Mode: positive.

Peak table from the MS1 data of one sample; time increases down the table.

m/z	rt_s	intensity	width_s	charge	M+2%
169.983	298	1.1e1	3	-	-
393.229	298	7.1e0	3	-	-
143.040	298	3.0e0	3	-	-
154.994	298	8.1e0	5	-	-
112.020	299	2.1e1	16	-	-
139.996	299	7.1e0	3	-	-
182.981	300	1.2e1	4	-	-
313.147	300	3.0e0	6	-	-
438.112	301	1.7e1	3	-	-
114.975	301	1.2e1	7	-	-
143.962	301	6.6e0	10	-	-
331.083	302	1.2e1	3	-	-
330.146	302	5.1e0	3	-	-
209.157	302	1.5e1	3	-	-
767.284	302	4.1e0	3	-	-
126.958	303	5.1e0	4	-	-
740.480	303	4.1e0	5	-	-
182.997	304	9.1e0	4	-	-
117.942	304	8.7e0	3	-	-
676.085	304	4.1e0	3	-	-
110.022	304	1.4e1	7	-	-
594.289	305	1.2e1	3	-	-
102.014	305	7.1e0	3	-	-
208.942	305	5.1e0	3	-	-
184.990	305	9.1e0	3	-	-
100.510	306	8.1e0	15	-	-
720.142	306	3.0e0	5	-	-
627.210	307	1.6e1	4	-	-
127.038	307	1.6e1	4	-	-
569.191	307	1.3e1	4	-	-
169.979	307	9.1e0	5	-	-
112.521	308	4.1e0	6	-	-
788.239	308	1.1e1	3	-	-
113.019	308	4.1e0	5	-	-
115.967	310	1.3e1	7	-	-
140.964	310	4.1e0	5	-	-
799.176	310	1.5e1	3	-	-
678.097	310	5.1e0	4	-	-
171.996	311	1.2e1	9	-	-
112.965	312	1.3e1	6	-	-
149.957	313	5.1e0	7	-	-
171.135	313	2.0e0	5	-	-
139.984	314	8.1e0	6	-	-
303.889	314	4.2e0	4	-	-
187.960	314	4.1e0	4	-	-
105.040	314	1.5e1	3	-	-
112.526	314	4.1e0	4	-	-
801.244	315	1.1e1	6	-	-
159.978	315	9.1e0	2	-	-
126.964	315	5.4e0	2	-	-
158.004	316	1.7e1	8	-	-
773.241	316	7.1e0	2	-	-
1040.196	318	2.5e1	3	-	-
988.254	318	1.3e1	4	-	-
100.513	318	1.3e1	5	-	-
509.148	318	1.0e1	4	-	-
112.958	318	8.9e0	5	-	-
635.098	318	4.1e0	3	-	-
829.191	319	3.4e1	5	1	-
171.999	319	1.2e1	5	-	-
111.522	319	7.1e0	9	-	-
139.990	321	1.3e1	3	-	-
948.469	322	6.7e0	5	-	-
100.018	322	5.1e0	5	-	-
102.017	323	8.1e0	4	-	-
102.092	323	5.2e0	3	-	-
610.207	323	3.0e0	4	-	-
117.967	324	6.1e0	4	-	-
347.104	324	5.1e0	5	-	-
143.034	324	4.1e0	6	-	-
101.066	324	4.1e0	4	-	-
116.975	324	3.0e0	4	-	-
169.980	326	1.5e1	10	-	-
433.139	326	4.1e0	4	-	-
182.974	326	1.3e1	4	-	-
143.960	326	8.6e0	3	-	-
112.965	327	1.4e1	8	-	-
211.094	328	5.1e0	3	-	-
744.221	329	3.3e1	2	-	-
158.009	329	1.9e1	14	-	-
339.080	330	5.1e0	3	-	-
149.957	330	4.1e0	6	-	-
109.023	331	4.1e0	4	-	-
126.957	331	9.2e0	4	-	-
137.994	331	2.0e0	6	-	-
102.096	332	8.1e0	7	-	-
557.177	333	1.2e1	4	-	-
130.019	333	1.0e1	7	-	-
801.249	333	2.5e1	3	-	-
102.020	334	1.2e1	7	-	-
115.974	334	1.1e1	6	-	-
156.970	334	8.9e0	5	-	-
111.987	335	2.1e1	9	-	-
596.302	335	4.1e0	4	-	-
269.104	335	2.0e0	4	-	-
171.998	335	1.1e1	7	-	-
102.511	336	5.1e0	3	-	-
130.015	336	7.1e0	6	-	-
163.939	336	4.1e0	6	-	-
263.000	336	3.0e0	3	-	-
